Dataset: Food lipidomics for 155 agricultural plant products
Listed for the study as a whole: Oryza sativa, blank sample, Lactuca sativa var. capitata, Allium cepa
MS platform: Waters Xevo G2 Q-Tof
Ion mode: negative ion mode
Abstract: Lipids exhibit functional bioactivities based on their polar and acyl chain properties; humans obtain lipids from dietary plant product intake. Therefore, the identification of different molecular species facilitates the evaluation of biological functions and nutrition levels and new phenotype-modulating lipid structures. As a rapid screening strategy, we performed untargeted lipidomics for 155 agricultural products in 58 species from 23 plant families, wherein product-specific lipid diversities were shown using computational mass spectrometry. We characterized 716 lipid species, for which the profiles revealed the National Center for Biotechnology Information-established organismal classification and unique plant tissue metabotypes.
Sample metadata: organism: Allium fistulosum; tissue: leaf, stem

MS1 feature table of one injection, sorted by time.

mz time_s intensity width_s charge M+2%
187.8595 816 2.4e2 1 - -
236.7521 817 2.0e2 2 - -
232.7634 817 5.3e2 7 - -
136.8646 817 5.2e2 3 - -
146.9614 817 2.0e2 1 - -
137.0095 818 2.8e2 2 - -
324.7103 818 2.4e2 2 - -
123.0547 818 1.8e2 5 - -
180.8386 818 6.4e2 3 - -
322.7129 818 4.1e2 1 - -
825.5874 818 2.1e2 2 - -
106.0412 818 2.0e2 3 - -
276.7419 818 5.6e2 5 - -
221.8417 818 3.7e2 1 - -
313.0499 818 2.3e2 2 - -
182.9541 819 2.2e2 2 - -
162.8411 819 4.1e2 3 - -
203.9393 819 1.8e2 2 - -
112.9960 819 2.9e2 2 - -
168.9061 819 2.1e2 6 - -
234.7635 819 2.7e2 2 - -
341.0395 819 2.6e2 2 - -
136.8613 820 4.1e2 2 - -
236.7568 820 2.0e2 2 - -
109.0383 820 5.4e2 2 - -
322.7174 820 4.3e2 3 - -
174.9547 821 3.7e2 2 - -
137.0091 821 1.8e2 2 - -
184.9202 821 3.3e2 5 - -
144.8819 821 3.2e2 6 - -
166.9107 821 4.1e2 2 - -
295.0480 821 1.8e2 2 - -
136.8596 822 4.6e2 5 - -
230.7642 822 4.2e2 3 - -
174.9595 822 2.3e2 2 - -
160.8423 822 1.9e2 6 - -
197.8058 822 3.3e2 4 - -
162.8376 822 3.0e2 2 - -
203.9389 822 2.5e2 2 - -
180.8411 823 7.0e2 6 - -
234.7587 823 4.0e2 2 - -
178.9798 823 2.1e2 2 - -
278.7445 824 3.8e2 3 - -
180.8373 824 4.6e2 2 - -
219.8433 824 4.2e2 2 - -
205.9382 824 2.1e2 2 - -
136.8628 825 6.8e2 2 - -
669.4574 825 2.8e2 2 - -
210.9510 825 4.8e2 4 - -
228.9754 825 2.1e2 2 - -
257.8116 825 3.4e2 3 - -
299.0005 825 2.1e2 1 - -
197.8140 825 1.9e2 2 - -
109.0398 825 7.3e2 2 - -
234.7620 825 4.5e2 3 - -
174.9543 825 3.1e2 2 - -
162.8407 825 2.9e2 3 - -
320.7178 826 4.7e2 6 - -
230.7696 826 3.4e2 1 - -
322.7146 826 5.1e2 7 - -
219.8498 826 4.4e2 1 - -
206.9741 826 3.3e2 3 - -
134.8714 827 5.6e2 3 - -
178.9833 827 2.5e2 2 - -
295.0462 827 1.9e2 2 - -
100.9322 827 1.9e2 1 - -
318.7178 827 1.9e2 3 - -
182.9184 828 7.2e2 3 - -
232.7634 828 5.0e2 4 - -
174.9591 828 2.8e2 3 - -
341.0488 828 4.1e2 2 - -
146.9390 828 3.1e2 2 - -
228.9770 829 4.0e2 1 - -
276.7377 829 3.7e2 6 - -
695.4682 829 3.4e2 2 - -
206.9771 829 2.9e2 3 - -
168.9007 829 2.0e2 1 - -
197.8101 829 1.8e2 2 - -
106.0397 829 2.8e2 11 - -
230.7690 829 3.1e2 2 - -
278.7417 830 2.4e2 2 - -
146.0357 830 3.7e2 2 - -
160.8423 830 3.4e2 1 - -
168.9038 830 2.3e2 2 - -
203.9407 831 2.0e2 3 - -
142.8839 831 2.2e2 4 - -
219.8454 832 5.3e2 6 - -
137.0101 832 2.1e2 4 - -
137.0057 832 3.0e2 3 - -
210.8945 833 2.0e2 2 - -
187.8581 833 1.9e2 1 - -
210.9497 833 8.0e2 6 - -
144.8814 833 2.6e2 4 - -
124.0491 833 1.8e2 3 - -
276.7421 834 3.0e2 4 - -
168.9076 834 2.1e2 3 - -
107.0255 834 2.0e2 3 - -
232.7618 834 4.2e2 1 - -
162.9774 834 3.5e2 1 - -
160.8387 834 3.2e2 3 - -
197.8102 834 2.8e2 3 - -
180.9199 834 6.2e2 3 - -
109.0371 834 5.3e2 2 - -
232.7709 835 2.5e2 2 - -
187.8621 836 2.9e2 3 - -
182.9220 836 6.5e2 5 - -
123.0538 836 2.3e2 1 - -
234.7608 836 3.8e2 3 - -
124.0508 836 2.4e2 2 - -
160.8426 837 3.4e2 3 - -
189.8577 837 3.3e2 1 - -
206.9710 837 4.6e2 2 - -
671.4701 837 2.1e2 3 - -
221.8447 837 4.8e2 1 - -
144.8838 837 2.2e2 3 - -
178.9807 837 1.9e2 3 - -
137.0110 838 3.0e2 4 - -
276.7389 838 4.0e2 4 - -
278.7354 838 2.9e2 1 - -
169.8783 838 1.9e2 2 - -
136.8667 838 5.5e2 2 - -
174.9575 838 2.7e2 4 - -
341.0504 838 2.4e2 3 - -
230.7643 839 1.8e2 2 - -
320.7215 840 5.4e2 1 - -
195.8127 840 2.1e2 2 - -
197.8127 840 3.0e2 2 - -
176.8413 841 6.9e2 2 - -
298.9996 841 2.0e2 2 - -
274.7414 841 2.5e2 2 - -
123.0573 841 2.4e2 2 - -
228.9760 841 2.3e2 4 - -
219.8474 841 5.5e2 2 - -
221.8417 842 5.2e2 4 - -
322.7201 842 2.8e2 3 - -
206.9720 842 3.5e2 1 - -
234.7661 842 3.0e2 5 - -
137.0118 842 1.8e2 6 - -
278.7409 843 2.3e2 2 - -
230.7639 843 1.9e2 2 - -
187.8608 843 4.5e2 1 - -
210.9504 843 5.5e2 7 - -
320.7127 844 6.4e2 3 - -
232.7631 844 3.6e2 5 - -
230.7693 844 2.1e2 2 - -
146.9638 844 1.8e2 2 - -
206.9741 845 3.6e2 2 - -
160.8406 845 3.2e2 2 - -
219.8453 845 4.7e2 3 - -
142.8826 845 4.0e2 2 - -
182.8381 845 1.8e2 2 - -
197.8083 845 5.2e2 2 - -
341.0467 845 2.1e2 4 - -
299.0065 846 2.5e2 3 - -
134.0381 846 2.4e2 2 - -
261.8923 846 2.4e2 1 - -
182.9221 846 7.1e2 1 - -
162.8400 846 3.5e2 2 - -
252.9971 846 3.1e2 3 - -
136.8638 846 3.1e2 7 - -
144.8792 846 1.9e2 2 - -
221.8444 847 5.2e2 4 - -
228.9791 847 3.0e2 2 - -
174.9539 847 2.0e2 2 - -
137.0066 847 3.2e2 2 - -
322.7142 847 4.4e2 3 - -
106.0420 847 2.6e2 2 - -
257.8197 848 2.8e2 3 - -
100.9323 848 2.4e2 3 - -
219.8489 848 6.2e2 3 - -
276.7443 848 3.1e2 1 - -
195.8129 848 2.5e2 3 - -
320.7108 849 5.4e2 2 - -
255.8239 849 2.0e2 3 - -
221.8428 849 4.1e2 3 - -
324.7094 849 2.5e2 2 - -
124.0528 850 2.5e2 3 - -
184.9507 850 3.0e2 2 - -
144.8813 850 2.0e2 3 - -
197.8069 850 3.3e2 1 - -
210.9499 851 7.8e2 2 - -
178.9789 851 5.8e2 3 - -
219.8465 851 7.3e2 3 - -
142.8807 851 3.0e2 1 - -
187.8593 851 2.1e2 2 - -
234.7609 851 3.2e2 2 - -
232.7672 851 2.6e2 3 - -
106.0380 851 2.6e2 2 - -
322.7137 852 3.8e2 3 - -
160.8399 852 2.6e2 4 - -
134.0343 852 3.1e2 2 - -
669.4457 852 2.1e2 2 - -
182.8362 852 1.8e2 2 - -
206.9759 852 6.5e2 2 - -
221.8444 852 3.7e2 2 - -
100.9336 852 2.6e2 2 - -
341.0517 853 4.6e2 2 - -
320.7186 853 2.1e2 1 - -
137.0038 853 3.2e2 3 - -
197.8089 853 3.1e2 4 - -
189.8618 853 1.8e2 2 - -
276.7408 853 3.0e2 4 - -
206.9714 854 5.0e2 3 - -
134.8642 854 4.6e2 2 - -
341.0419 854 2.4e2 2 - -
132.8683 855 7.7e2 11 - -
109.0414 855 6.4e2 5 - -
142.8832 855 2.4e2 2 - -
669.4407 855 2.1e2 2 - -
322.7202 856 4.7e2 2 - -
164.8394 856 2.7e2 2 - -
144.8827 856 2.6e2 2 - -
228.9765 856 1.9e2 1 - -
182.9224 857 6.8e2 6 - -
324.7148 857 1.8e2 5 - -
162.8375 857 3.9e2 3 - -
197.8135 857 2.1e2 2 - -
136.8651 858 2.8e2 2 - -
195.8115 858 2.3e2 2 - -
322.7153 858 4.0e2 3 - -
141.8652 858 1.8e2 5 - -
261.8911 859 2.4e2 3 - -
205.9323 859 5.4e2 1 - -
252.9983 859 3.2e2 5 - -
136.8615 859 2.5e2 2 - -
189.8590 859 3.3e2 2 - -
295.0433 859 2.1e2 3 - -
206.9752 860 2.3e2 3 - -
187.8598 860 3.3e2 2 - -
144.8868 861 2.7e2 2 - -
162.8413 861 3.6e2 2 - -
197.8104 861 4.0e2 2 - -
174.9537 862 3.4e2 2 - -
137.0100 862 2.9e2 3 - -
136.8633 863 3.0e2 2 - -
320.7151 863 2.8e2 3 - -
219.8464 863 6.7e2 4 - -
206.9719 863 3.4e2 2 - -
184.9221 864 2.4e2 1 - -
180.9242 864 7.6e2 2 - -
142.8856 864 2.1e2 1 - -
144.8819 864 1.9e2 4 - -
160.8446 864 2.9e2 2 - -
210.9476 865 6.9e2 3 - -
256.9495 865 3.0e2 1 - -
295.0488 865 2.5e2 3 - -
256.9591 866 2.3e2 4 - -
252.9940 866 4.9e2 2 - -
299.0078 866 2.2e2 3 - -
136.8650 866 3.3e2 3 - -
276.7469 866 2.4e2 2 - -
102.9507 867 2.3e2 2 - -
187.8611 867 3.1e2 1 - -
210.9526 867 5.1e2 2 - -
197.8104 867 4.2e2 1 - -
318.7183 867 3.3e2 2 - -
221.8420 868 6.9e2 3 - -
182.9208 868 4.4e2 3 - -
322.7146 868 3.8e2 6 - -
136.0523 869 2.2e2 2 - -
